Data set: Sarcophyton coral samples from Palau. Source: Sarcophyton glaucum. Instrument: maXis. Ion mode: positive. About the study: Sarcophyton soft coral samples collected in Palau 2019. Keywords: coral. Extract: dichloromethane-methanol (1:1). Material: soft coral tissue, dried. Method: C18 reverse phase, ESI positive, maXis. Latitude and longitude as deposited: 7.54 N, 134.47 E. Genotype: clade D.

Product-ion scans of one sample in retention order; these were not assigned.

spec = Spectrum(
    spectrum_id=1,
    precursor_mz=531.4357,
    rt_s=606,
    mzs=[95.0523, 113.0307, 127.0474, 131.0572, 137.1076, 139.0491, 147.0899, 185.1111, 389.2903, 403.3113, 405.3295, 407.3051, 427.3102, 473.3432, 528.4149, 529.2279, 529.4196, 531.4369],
    intensities=[1, 1, 1, 1, 2, 1, 1, 1, 2, 2, 1, 2, 2, 1, 2, 2, 12, 100]
)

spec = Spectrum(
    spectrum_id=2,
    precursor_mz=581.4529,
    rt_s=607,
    mzs=[93.0376, 105.0386, 107.0549, 119.0570, 133.0737, 145.0756, 147.0909, 159.0928, 161.1084, 173.1095, 211.1299, 267.1965, 325.2024, 326.2052, 327.2146, 578.4454, 579.4380, 581.4515],
    intensities=[4, 5, 15, 3, 6, 4, 4, 6, 4, 4, 3, 6, 100, 22, 4, 9, 24, 58]
)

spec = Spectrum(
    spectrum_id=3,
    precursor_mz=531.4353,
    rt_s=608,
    mzs=[93.0364, 95.0521, 105.0376, 119.0589, 125.0681, 143.0600, 257.1720, 389.2975, 391.3111, 407.3033, 427.3113, 428.3175, 513.3611, 528.4283, 528.4789, 529.2171, 529.4200, 531.4344],
    intensities=[1, 2, 2, 1, 1, 1, 1, 2, 2, 2, 1, 1, 1, 2, 2, 1, 28, 100]
)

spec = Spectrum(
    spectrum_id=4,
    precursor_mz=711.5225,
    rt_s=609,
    mzs=[151.0495, 163.0513, 165.0676, 177.0681, 191.0869, 203.0869, 205.1010, 255.1570, 273.1696, 283.1563, 284.1584, 301.1670, 302.1704, 333.1951, 334.1981, 379.3117, 708.5228, 709.5365],
    intensities=[4, 8, 15, 10, 5, 11, 3, 3, 8, 7, 4, 26, 6, 100, 21, 4, 3, 4]
)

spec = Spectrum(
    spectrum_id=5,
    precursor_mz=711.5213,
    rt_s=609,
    mzs=[151.0490, 163.0518, 165.0673, 177.0684, 189.0697, 191.0855, 203.0862, 205.1016, 273.1360, 273.1692, 283.1556, 301.1677, 302.1725, 315.1847, 333.1955, 334.1983, 335.1995, 379.3127],
    intensities=[9, 13, 15, 11, 3, 4, 10, 6, 4, 10, 14, 29, 4, 4, 100, 22, 4, 6]
)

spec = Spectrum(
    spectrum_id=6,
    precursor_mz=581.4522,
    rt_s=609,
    mzs=[95.0536, 107.0561, 121.0730, 135.0883, 145.0768, 147.0935, 149.1094, 159.0915, 186.1264, 267.1952, 323.1842, 325.2027, 326.2052, 327.2168, 328.2199, 578.4529, 579.4362, 581.4521],
    intensities=[3, 6, 4, 4, 4, 4, 3, 6, 3, 3, 6, 96, 20, 18, 4, 10, 98, 100]
)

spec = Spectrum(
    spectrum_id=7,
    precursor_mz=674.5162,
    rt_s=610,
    mzs=[150.0652, 197.0599, 331.2531, 352.2522, 353.2543, 355.2098, 360.3129, 415.2388, 416.2525, 417.2558, 418.2518, 610.5156, 611.5195, 612.5203, 613.4786, 671.4870, 672.4929, 674.5161],
    intensities=[2, 2, 3, 19, 4, 3, 3, 3, 100, 27, 7, 34, 16, 3, 2, 20, 17, 67]
)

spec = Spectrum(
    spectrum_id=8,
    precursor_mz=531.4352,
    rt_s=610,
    mzs=[137.0701, 262.2401, 405.3301, 511.4038, 528.4115, 529.4196, 531.4349],
    intensities=[1, 2, 1, 2, 3, 64, 100]
)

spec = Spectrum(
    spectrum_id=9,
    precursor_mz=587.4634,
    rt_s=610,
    mzs=[109.0710, 119.0561, 159.0940, 189.1054, 327.2168, 328.2282, 329.1985, 329.2296, 330.2271, 331.2110, 347.2468, 471.3755, 527.4359, 531.4342, 583.4467, 584.4708, 585.4732, 587.4647],
    intensities=[3, 3, 2, 3, 5, 3, 3, 4, 5, 3, 3, 2, 2, 2, 3, 53, 24, 100]
)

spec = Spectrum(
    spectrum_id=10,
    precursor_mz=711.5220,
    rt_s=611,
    mzs=[151.0496, 163.0520, 165.0669, 177.0686, 191.0854, 203.0865, 205.1020, 273.1337, 273.1702, 274.1752, 283.1555, 301.1674, 302.1715, 333.1952, 334.1975, 335.1990, 379.3119, 576.4948],
    intensities=[7, 11, 19, 12, 5, 11, 4, 3, 12, 4, 11, 28, 7, 100, 23, 4, 4, 6]
)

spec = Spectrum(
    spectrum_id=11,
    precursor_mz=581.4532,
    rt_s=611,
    mzs=[133.0750, 145.0761, 159.0912, 284.2250, 285.2100, 323.1877, 325.2031, 326.2086, 327.2172, 328.2199, 578.4354, 579.4366, 581.4521],
    intensities=[2, 3, 2, 2, 3, 4, 26, 6, 13, 2, 3, 100, 68]
)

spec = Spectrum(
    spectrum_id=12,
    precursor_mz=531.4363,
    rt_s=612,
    mzs=[83.0510, 94.0330, 107.0554, 145.0765, 147.0921, 250.2399, 256.2502, 262.2364, 276.2206, 280.2504, 390.3069, 429.3347, 513.3663, 528.4066, 529.2178, 529.3294, 529.4205, 531.4355],
    intensities=[1, 2, 1, 1, 1, 4, 3, 38, 2, 8, 1, 1, 1, 2, 2, 1, 24, 100]
)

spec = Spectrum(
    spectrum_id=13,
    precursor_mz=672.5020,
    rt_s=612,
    mzs=[218.1335, 331.2498, 352.2520, 353.2576, 416.2525, 417.2559, 418.2531, 608.5040, 610.5161, 669.5087, 669.5434, 670.4743, 670.5117, 670.5573, 672.4988],
    intensities=[3, 2, 22, 6, 100, 26, 6, 5, 3, 5, 5, 2, 2, 2, 17]
)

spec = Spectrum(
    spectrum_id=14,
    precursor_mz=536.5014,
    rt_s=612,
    mzs=[94.0327, 250.2365, 256.2482, 262.2377, 263.2411, 280.2495, 281.2534, 518.4915],
    intensities=[3, 7, 3, 100, 22, 16, 4, 3]
)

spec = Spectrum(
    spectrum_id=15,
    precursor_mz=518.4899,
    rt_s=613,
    mzs=[94.0326, 250.2356, 256.2472, 262.2379, 263.2406, 280.2500, 281.2509],
    intensities=[3, 8, 4, 100, 20, 19, 4]
)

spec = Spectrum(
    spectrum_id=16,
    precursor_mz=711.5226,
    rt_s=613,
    mzs=[151.0509, 163.0517, 165.0673, 175.0544, 177.0685, 191.0856, 203.0871, 205.1008, 273.1344, 273.1720, 283.1560, 284.1609, 301.1671, 302.1719, 333.1955, 334.1984, 379.3100, 709.5571],
    intensities=[13, 8, 19, 3, 8, 7, 11, 6, 3, 10, 12, 3, 29, 6, 100, 22, 4, 3]
)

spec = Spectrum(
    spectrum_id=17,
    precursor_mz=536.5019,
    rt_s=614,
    mzs=[94.0329, 250.2368, 256.2476, 262.2377, 263.2413, 264.2448, 280.2495, 281.2531, 518.4907],
    intensities=[3, 8, 4, 100, 23, 2, 19, 4, 2]
)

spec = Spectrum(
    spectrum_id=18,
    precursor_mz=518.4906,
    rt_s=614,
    mzs=[94.0326, 250.2368, 256.2488, 262.2377, 263.2412, 280.2493, 281.2522, 518.4846],
    intensities=[3, 8, 4, 100, 18, 19, 4, 2]
)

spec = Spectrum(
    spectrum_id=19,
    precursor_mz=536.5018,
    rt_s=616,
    mzs=[94.0329, 250.2362, 256.2483, 262.2377, 263.2408, 280.2497, 281.2525, 282.2648, 518.4908, 533.4536],
    intensities=[2, 7, 3, 100, 19, 16, 4, 5, 3, 2]
)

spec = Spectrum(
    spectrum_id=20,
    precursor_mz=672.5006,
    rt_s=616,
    mzs=[218.1331, 284.1815, 352.2508, 353.2564, 354.2640, 416.2522, 417.2568, 418.2528, 608.5020, 609.5050, 610.5088, 669.4645, 669.5208, 670.5567, 672.5013],
    intensities=[8, 2, 45, 12, 3, 98, 24, 6, 29, 15, 4, 3, 4, 3, 100]
)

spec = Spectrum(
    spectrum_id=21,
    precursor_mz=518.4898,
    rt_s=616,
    mzs=[81.0360, 85.0654, 93.0376, 94.0326, 97.0703, 233.1423, 234.2070, 250.2354, 256.2456, 261.1670, 262.2377, 263.2431, 280.2524, 515.3551, 515.4423, 516.3608, 516.3925, 516.4409],
    intensities=[5, 3, 4, 6, 4, 5, 4, 12, 6, 5, 100, 17, 20, 17, 4, 5, 7, 5]
)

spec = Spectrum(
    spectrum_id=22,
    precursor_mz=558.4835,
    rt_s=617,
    mzs=[107.0557, 147.0911, 159.0925, 171.0957, 173.1104, 175.1270, 185.1097, 196.0746, 253.1851, 276.2154, 299.1882, 301.1628, 301.1989, 302.2761, 303.2166, 555.4358, 556.4467, 558.4803],
    intensities=[15, 18, 7, 10, 11, 8, 7, 27, 10, 14, 10, 19, 9, 9, 11, 19, 22, 100]
)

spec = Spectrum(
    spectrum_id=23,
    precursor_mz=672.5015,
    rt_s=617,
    mzs=[150.0644, 218.1334, 284.1864, 352.2514, 353.2540, 354.2683, 355.2664, 416.2530, 417.2543, 418.2512, 608.5025, 609.5045, 610.5109, 669.4717, 669.5051, 669.5792, 670.5447, 672.5009],
    intensities=[2, 8, 3, 52, 13, 5, 2, 70, 20, 6, 31, 13, 3, 4, 5, 2, 3, 100]
)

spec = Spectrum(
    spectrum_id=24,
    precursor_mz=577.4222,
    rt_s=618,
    mzs=[147.0951, 149.0726, 149.1094, 159.0940, 196.0742, 301.2001, 319.2133, 321.1696, 322.1710, 323.1852, 325.2029, 327.2243, 339.1860, 563.4360, 574.4445, 575.4157, 575.4623, 577.4219],
    intensities=[2, 3, 2, 2, 21, 2, 2, 10, 2, 5, 7, 2, 5, 5, 3, 4, 9, 100]
)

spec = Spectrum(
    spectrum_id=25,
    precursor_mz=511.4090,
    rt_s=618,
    mzs=[113.0313, 163.0515, 169.0245, 254.2341, 256.2485, 282.2658, 283.2495, 311.2828, 335.1722, 356.3786, 357.3857, 508.3202, 508.5745, 509.2477, 509.3503, 509.3966, 509.5808, 511.4077],
    intensities=[1, 1, 1, 2, 2, 2, 4, 1, 1, 2, 1, 1, 28, 3, 1, 6, 17, 100]
)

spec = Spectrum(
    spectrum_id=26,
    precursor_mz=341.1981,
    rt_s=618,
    mzs=[84.0499, 125.1085, 159.0947, 179.1268, 207.0745, 279.0289, 339.1407, 339.1837, 341.1991],
    intensities=[4, 4, 5, 4, 4, 4, 4, 25, 100]
)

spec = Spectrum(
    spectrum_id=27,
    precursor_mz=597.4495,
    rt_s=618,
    mzs=[105.0403, 107.0542, 159.0946, 309.2066, 339.1831, 339.2192, 341.1991, 342.1948, 343.2137, 529.4186, 531.4412, 537.4269, 539.4391, 579.4438, 594.4398, 594.5408, 595.4409, 597.4503],
    intensities=[7, 7, 6, 23, 26, 7, 27, 9, 9, 8, 11, 8, 8, 10, 7, 6, 63, 100]
)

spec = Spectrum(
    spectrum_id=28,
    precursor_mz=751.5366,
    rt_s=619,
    mzs=[83.0505, 109.0701, 203.0334, 239.2201, 311.2455, 313.2608, 355.1822, 383.3605, 384.3617, 495.2906, 496.2988, 497.3051, 498.3089, 499.3086, 748.5394, 748.6083, 749.5453, 751.5359],
    intensities=[1, 1, 1, 2, 2, 3, 1, 1, 1, 8, 2, 17, 6, 1, 1, 1, 3, 100]
)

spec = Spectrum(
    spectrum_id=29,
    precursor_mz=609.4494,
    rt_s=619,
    mzs=[173.1105, 199.1254, 296.3218, 323.1900, 327.1763, 339.1794, 341.1997, 343.2130, 353.1993, 354.2027, 355.2157, 357.2314, 592.6030, 606.4458, 606.5117, 607.4614, 607.5209, 609.4487],
    intensities=[1, 1, 1, 1, 1, 1, 4, 1, 16, 5, 3, 1, 1, 1, 1, 2, 2, 100]
)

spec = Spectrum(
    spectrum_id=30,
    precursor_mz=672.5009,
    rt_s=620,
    mzs=[218.1365, 352.2503, 353.2551, 355.1874, 416.2532, 417.2552, 418.2563, 558.3715, 608.5025, 609.4961, 629.3702, 630.3760, 637.4451, 669.4970, 669.5515, 670.5068, 670.5683, 672.5048],
    intensities=[8, 41, 15, 9, 100, 39, 9, 9, 35, 9, 37, 11, 8, 22, 18, 59, 20, 99]
)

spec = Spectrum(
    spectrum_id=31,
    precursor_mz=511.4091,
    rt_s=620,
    mzs=[226.1976, 228.2150, 235.1892, 253.2519, 254.2320, 255.2355, 256.2503, 274.2586, 281.2819, 282.2671, 283.2497, 284.3178, 299.2935, 356.3754, 508.5792, 509.3931, 509.5811, 511.4081],
    intensities=[4, 4, 2, 4, 21, 3, 14, 3, 4, 14, 10, 3, 3, 4, 54, 16, 31, 100]
)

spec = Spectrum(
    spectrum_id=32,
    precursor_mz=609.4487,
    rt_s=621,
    mzs=[147.0909, 341.1952, 353.1987, 354.2025, 355.2115, 357.2296, 607.4692, 607.5286, 609.4481],
    intensities=[1, 1, 18, 4, 2, 1, 1, 1, 100]
)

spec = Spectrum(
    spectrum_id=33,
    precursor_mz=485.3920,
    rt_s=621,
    mzs=[123.0874, 179.0794, 185.1084, 237.0878, 483.2513, 485.3908],
    intensities=[5, 5, 5, 5, 4, 100]
)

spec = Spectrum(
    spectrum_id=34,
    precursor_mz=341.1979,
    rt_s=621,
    mzs=[81.0356, 131.0579, 157.0863, 161.1136, 234.1342, 339.1910, 341.1976],
    intensities=[6, 3, 4, 4, 3, 9, 100]
)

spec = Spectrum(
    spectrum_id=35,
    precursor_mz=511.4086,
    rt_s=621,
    mzs=[209.0575, 240.1445, 254.2321, 255.2370, 256.2507, 257.2541, 282.2643, 283.2490, 284.2489, 310.2974, 341.1925, 356.3791, 508.5780, 509.2276, 509.2745, 509.3886, 509.5821, 511.4085],
    intensities=[2, 2, 8, 2, 10, 3, 13, 8, 3, 6, 2, 3, 44, 3, 2, 5, 24, 100]
)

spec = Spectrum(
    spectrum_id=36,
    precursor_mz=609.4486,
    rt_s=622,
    mzs=[353.1997, 354.2028, 355.2113, 606.4425, 607.4405, 607.5258, 609.4490],
    intensities=[22, 6, 2, 1, 2, 1, 100]
)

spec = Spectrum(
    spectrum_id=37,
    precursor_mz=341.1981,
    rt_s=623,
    mzs=[145.0739, 183.0436, 255.1600, 295.1999, 339.1852, 341.1956],
    intensities=[4, 4, 5, 4, 22, 100]
)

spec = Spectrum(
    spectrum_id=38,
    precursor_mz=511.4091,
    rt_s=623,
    mzs=[123.0158, 151.0895, 209.0612, 226.2003, 254.2310, 256.2486, 257.2450, 282.2730, 283.2508, 310.2984, 311.1423, 356.3762, 508.5792, 509.2495, 509.3391, 509.3907, 509.5804, 511.4066],
    intensities=[3, 2, 7, 2, 7, 12, 4, 6, 14, 4, 3, 9, 76, 8, 3, 4, 43, 100]
)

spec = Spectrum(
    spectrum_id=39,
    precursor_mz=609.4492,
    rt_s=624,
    mzs=[119.0575, 145.0759, 159.0901, 161.1108, 183.0952, 197.1117, 199.1300, 225.1458, 253.1804, 340.3094, 341.1996, 353.1987, 354.2018, 355.2125, 549.4302, 607.4325, 607.5309, 609.4483],
    intensities=[2, 2, 2, 2, 2, 3, 2, 4, 2, 2, 3, 28, 5, 3, 2, 7, 2, 100]
)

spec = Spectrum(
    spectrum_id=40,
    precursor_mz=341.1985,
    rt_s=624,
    mzs=[137.0698, 167.0495, 173.1101, 297.3246, 298.1418, 339.1792, 341.1977],
    intensities=[5, 5, 4, 6, 4, 18, 100]
)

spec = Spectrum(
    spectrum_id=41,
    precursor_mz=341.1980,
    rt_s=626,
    mzs=[107.0534, 119.0561, 145.0764, 157.0786, 183.0415, 339.1849, 341.1970],
    intensities=[8, 8, 5, 6, 6, 29, 100]
)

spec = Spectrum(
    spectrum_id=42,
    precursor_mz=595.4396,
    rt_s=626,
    mzs=[133.0743, 167.0464, 179.1206, 200.1445, 309.2108, 309.3114, 310.2993, 339.1829, 339.2195, 340.1850, 340.2225, 341.1857, 343.2179, 539.4381, 592.6713, 593.4533, 593.4941, 593.6724],
    intensities=[10, 8, 9, 14, 21, 8, 9, 62, 100, 15, 18, 9, 9, 9, 16, 26, 16, 8]
)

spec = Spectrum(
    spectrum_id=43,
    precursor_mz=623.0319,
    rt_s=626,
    mzs=[331.9394, 339.1828, 340.1859, 341.1982, 365.1956, 367.2153, 393.9639, 413.9703, 415.9639, 455.9824, 475.9900, 477.9848, 540.0057, 541.0064, 558.0139, 563.4393, 621.4522, 623.0314],
    intensities=[6, 28, 7, 6, 7, 11, 16, 9, 8, 14, 14, 35, 74, 11, 21, 7, 16, 100]
)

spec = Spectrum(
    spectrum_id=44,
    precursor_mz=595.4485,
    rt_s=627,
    mzs=[109.0711, 119.0551, 179.1216, 200.1444, 309.2071, 310.2078, 310.2993, 325.2009, 339.1872, 339.2220, 340.1839, 343.2145, 539.4402, 592.5068, 592.6735, 593.3971, 593.4880, 595.4491],
    intensities=[2, 2, 4, 2, 8, 2, 3, 2, 3, 4, 2, 3, 2, 2, 3, 2, 5, 100]
)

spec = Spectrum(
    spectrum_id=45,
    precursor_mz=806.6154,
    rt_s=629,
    mzs=[184.0519, 496.3247, 738.5667, 806.6155],
    intensities=[1, 1, 1, 100]
)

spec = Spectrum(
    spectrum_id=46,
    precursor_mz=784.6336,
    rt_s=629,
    mzs=[259.2257, 260.2305, 276.2546, 277.2580, 278.2617, 294.2670, 328.3099, 329.3114, 394.3622, 424.3718, 425.3776, 586.5549, 587.5574, 588.5695, 604.5657, 605.5687, 766.6240, 767.6259],
    intensities=[17, 4, 100, 22, 4, 11, 17, 4, 4, 15, 6, 35, 16, 10, 19, 9, 12, 9]
)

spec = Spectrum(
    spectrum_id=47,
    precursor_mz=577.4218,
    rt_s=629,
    mzs=[321.1729, 323.1840, 325.2056, 339.1815, 575.4088, 575.4600, 577.4214],
    intensities=[2, 1, 1, 1, 1, 1, 100]
)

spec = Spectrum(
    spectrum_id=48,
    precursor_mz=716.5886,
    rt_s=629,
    mzs=[150.0334, 168.0455, 336.3159, 337.3186, 460.3403, 461.3430, 713.5449],
    intensities=[6, 20, 100, 26, 17, 5, 3]
)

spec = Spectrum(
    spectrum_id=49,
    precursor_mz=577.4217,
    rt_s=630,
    mzs=[321.1698, 325.2015, 575.4106, 577.4215],
    intensities=[1, 1, 1, 100]
)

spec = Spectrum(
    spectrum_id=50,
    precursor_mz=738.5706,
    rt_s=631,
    mzs=[136.0453, 184.0531, 315.1811, 358.2990, 359.3039, 360.3122, 407.2772, 408.2847, 482.3240, 483.3258, 484.3220, 614.5493, 615.5508, 616.5547, 663.5234, 664.5327, 665.5338, 738.5705],
    intensities=[1, 1, 1, 19, 5, 2, 2, 2, 26, 8, 3, 31, 13, 3, 3, 4, 1, 100]
)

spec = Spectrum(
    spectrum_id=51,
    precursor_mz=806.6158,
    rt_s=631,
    mzs=[184.0493, 482.3227, 496.3227, 614.5518, 615.5488, 738.5736, 739.5726, 740.5666, 803.5901, 804.5590, 804.5920, 804.6777, 806.6162],
    intensities=[1, 1, 1, 1, 1, 7, 4, 1, 1, 1, 1, 1, 100]
)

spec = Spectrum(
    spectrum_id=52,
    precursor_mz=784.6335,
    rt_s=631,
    mzs=[259.2268, 276.2548, 277.2582, 294.2667, 328.3112, 329.3132, 406.3624, 424.3713, 425.3803, 586.5544, 587.5585, 588.5677, 604.5665, 605.5698, 766.6243, 767.6249, 781.5642, 782.5920],
    intensities=[17, 100, 20, 14, 12, 4, 4, 18, 5, 37, 17, 11, 15, 5, 10, 4, 4, 4]
)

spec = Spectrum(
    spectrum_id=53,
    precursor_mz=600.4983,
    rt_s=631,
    mzs=[105.0386, 161.1086, 163.0523, 164.0543, 175.1225, 177.0688, 179.1199, 201.1076, 253.1796, 281.1747, 299.1868, 341.2351, 343.2147, 349.2646, 377.2917, 553.4183, 597.4536, 598.4800],
    intensities=[13, 16, 40, 14, 15, 21, 35, 11, 24, 14, 22, 14, 42, 13, 14, 13, 64, 100]
)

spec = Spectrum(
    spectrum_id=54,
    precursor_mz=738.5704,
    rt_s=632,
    mzs=[146.9831, 150.0643, 315.1846, 336.3167, 358.2993, 359.3043, 360.3112, 407.2793, 408.2808, 482.3235, 483.3276, 484.3222, 614.5484, 615.5527, 616.5522, 663.5253, 664.5308, 738.5703],
    intensities=[3, 1, 2, 2, 26, 6, 2, 3, 2, 33, 8, 2, 35, 15, 2, 4, 4, 100]
)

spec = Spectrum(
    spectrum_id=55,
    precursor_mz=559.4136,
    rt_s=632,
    mzs=[91.0220, 107.0549, 121.0733, 133.0737, 147.0911, 149.0708, 149.1101, 161.0759, 171.0932, 189.1039, 275.1856, 303.1807, 304.1831, 305.1845, 307.1886, 308.1979, 557.4501, 559.4152],
    intensities=[1, 1, 4, 1, 2, 4, 1, 2, 1, 1, 2, 31, 6, 1, 5, 2, 7, 100]
)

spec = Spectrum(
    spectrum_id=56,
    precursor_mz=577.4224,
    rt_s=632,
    mzs=[81.0365, 91.0219, 95.0528, 123.0858, 135.0895, 145.0745, 276.2159, 294.2280, 321.1675, 323.1904, 325.2027, 473.3522, 574.4912, 575.3168, 575.3875, 575.4580, 575.5214, 577.4220],
    intensities=[2, 3, 3, 2, 3, 2, 4, 4, 4, 5, 24, 3, 3, 3, 8, 6, 3, 100]
)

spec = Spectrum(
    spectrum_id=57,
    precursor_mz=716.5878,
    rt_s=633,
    mzs=[147.0933, 150.0332, 168.0460, 224.1797, 319.1786, 336.3145, 337.3189, 338.3191, 369.3485, 460.3401, 461.3426, 590.5522, 592.5645, 713.5361, 714.0230, 714.5446, 715.0237],
    intensities=[2, 6, 23, 2, 4, 100, 28, 4, 4, 19, 5, 2, 5, 5, 4, 7, 3]
)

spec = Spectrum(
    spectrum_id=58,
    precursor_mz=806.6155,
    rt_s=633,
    mzs=[128.1148, 184.0538, 210.1653, 224.1809, 333.1566, 358.2986, 361.2565, 482.3264, 614.5417, 615.5463, 664.5267, 738.5764, 739.5768, 740.5707, 803.5870, 804.6001, 804.6818, 806.6160],
    intensities=[1, 2, 2, 1, 2, 3, 2, 3, 2, 1, 1, 16, 9, 2, 2, 2, 3, 100]
)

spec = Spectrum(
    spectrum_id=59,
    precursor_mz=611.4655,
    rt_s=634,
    mzs=[135.0915, 209.0970, 237.0929, 284.2449, 327.2182, 340.3112, 341.1956, 352.3817, 355.2151, 356.2180, 357.2258, 359.2222, 513.3890, 608.4726, 608.6729, 609.4817, 609.6757, 611.4643],
    intensities=[1, 1, 1, 1, 1, 1, 1, 1, 20, 7, 1, 1, 1, 1, 2, 5, 1, 100]
)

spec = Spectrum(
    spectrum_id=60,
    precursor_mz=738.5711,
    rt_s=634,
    mzs=[315.1825, 358.2995, 359.3051, 407.2683, 408.2880, 482.3221, 483.3273, 484.3310, 614.5468, 615.5524, 616.5477, 663.5256, 664.5320, 735.4880, 735.5208, 735.5715, 736.5057, 738.5700],
    intensities=[5, 15, 2, 2, 3, 20, 7, 2, 34, 16, 3, 5, 5, 3, 3, 2, 2, 100]
)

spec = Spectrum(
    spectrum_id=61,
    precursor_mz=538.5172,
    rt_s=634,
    mzs=[252.2523, 253.2560, 264.2534, 265.2568, 282.2654, 283.2688, 520.5054, 536.6118],
    intensities=[11, 3, 100, 21, 17, 3, 3, 3]
)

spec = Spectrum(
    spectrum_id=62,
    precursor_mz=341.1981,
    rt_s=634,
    mzs=[163.0875, 209.0583, 268.2117, 339.1783, 341.1976],
    intensities=[4, 5, 3, 12, 100]
)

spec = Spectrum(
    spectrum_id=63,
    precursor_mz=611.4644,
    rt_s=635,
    mzs=[135.0948, 237.0925, 284.2433, 310.3004, 340.3113, 341.3121, 353.2003, 355.2139, 356.2168, 357.2275, 608.4720, 608.5222, 608.6700, 609.4831, 609.6644, 611.4643],
    intensities=[1, 1, 1, 1, 2, 1, 1, 19, 6, 2, 1, 1, 2, 5, 1, 100]
)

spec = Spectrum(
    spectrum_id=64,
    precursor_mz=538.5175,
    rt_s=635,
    mzs=[252.2528, 253.2559, 264.2538, 265.2567, 282.2651, 283.2678, 520.5057, 536.6078],
    intensities=[12, 2, 100, 19, 18, 3, 2, 4]
)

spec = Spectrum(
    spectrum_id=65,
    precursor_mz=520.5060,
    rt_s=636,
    mzs=[82.0315, 149.0318, 252.2514, 264.2532, 265.2571, 280.2479, 282.2637, 283.2724, 293.1247, 517.3652, 518.3649, 518.4614, 520.5065],
    intensities=[3, 2, 12, 100, 17, 3, 9, 4, 3, 4, 4, 4, 4]
)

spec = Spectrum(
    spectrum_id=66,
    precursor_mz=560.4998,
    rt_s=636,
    mzs=[123.0163, 123.0492, 163.1217, 189.1086, 194.0568, 196.0700, 197.0557, 259.1942, 285.2067, 303.1783, 417.2269, 431.3454, 435.3368, 543.4860, 557.4487, 558.4541, 558.5205, 560.4973],
    intensities=[2, 2, 2, 2, 2, 2, 2, 2, 2, 4, 2, 3, 2, 2, 17, 14, 3, 100]
)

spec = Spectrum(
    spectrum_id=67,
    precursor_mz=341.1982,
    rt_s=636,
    mzs=[147.0882, 149.0688, 253.1624, 339.1724, 341.1968],
    intensities=[4, 4, 4, 13, 100]
)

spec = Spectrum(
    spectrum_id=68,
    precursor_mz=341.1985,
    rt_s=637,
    mzs=[147.0904, 149.0598, 181.0973, 297.3211, 339.1784, 341.1969],
    intensities=[5, 4, 4, 5, 31, 100]
)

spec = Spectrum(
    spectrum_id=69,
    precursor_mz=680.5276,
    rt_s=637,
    mzs=[325.2021, 360.2761, 361.2809, 362.2952, 383.2457, 399.2435, 424.2795, 425.2809, 545.4855, 609.4838, 616.5289, 617.5297, 618.5358, 623.4594, 677.4941, 677.5393, 678.5381, 680.5269],
    intensities=[2, 16, 4, 4, 3, 13, 36, 12, 2, 3, 31, 11, 4, 2, 3, 7, 3, 100]
)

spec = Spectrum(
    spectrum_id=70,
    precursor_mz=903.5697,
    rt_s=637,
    mzs=[503.2401, 537.2464, 538.2520, 539.2571, 565.2419, 566.2401, 581.2800, 606.2512, 607.2505, 624.2596, 625.2658, 626.2702, 885.5591, 886.5739, 899.7529, 900.6888, 901.6676, 903.5688],
    intensities=[15, 17, 34, 15, 35, 19, 12, 12, 18, 12, 100, 49, 16, 19, 9, 10, 17, 87]
)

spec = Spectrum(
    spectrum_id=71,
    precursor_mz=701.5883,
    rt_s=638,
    mzs=[97.0682, 108.0173, 147.0924, 149.1075, 159.0934, 173.1084, 203.1599, 255.1954, 295.1018, 296.1057, 311.2602, 320.2816, 338.2950, 402.2953, 409.3739, 698.5364, 699.5333, 701.5787],
    intensities=[26, 12, 20, 16, 14, 13, 15, 33, 100, 16, 29, 25, 13, 22, 18, 14, 23, 21]
)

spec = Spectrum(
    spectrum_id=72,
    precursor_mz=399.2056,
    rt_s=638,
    mzs=[121.0720, 123.0536, 339.1833, 341.2000, 355.2006, 396.4228, 397.1596, 397.2192, 399.2069],
    intensities=[3, 4, 6, 9, 3, 3, 3, 3, 100]
)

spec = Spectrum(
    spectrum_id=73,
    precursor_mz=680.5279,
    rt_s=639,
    mzs=[325.2051, 360.2776, 361.2773, 362.2956, 399.2405, 424.2800, 425.2813, 426.2733, 613.5301, 616.5276, 617.5295, 618.5328, 677.4548, 677.5369, 678.4583, 678.5300, 678.6018, 680.5270],
    intensities=[2, 11, 3, 2, 2, 28, 8, 2, 2, 31, 13, 3, 6, 5, 3, 5, 2, 100]
)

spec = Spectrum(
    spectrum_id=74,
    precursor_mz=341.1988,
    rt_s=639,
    mzs=[123.0141, 339.1815, 341.1992],
    intensities=[5, 14, 100]
)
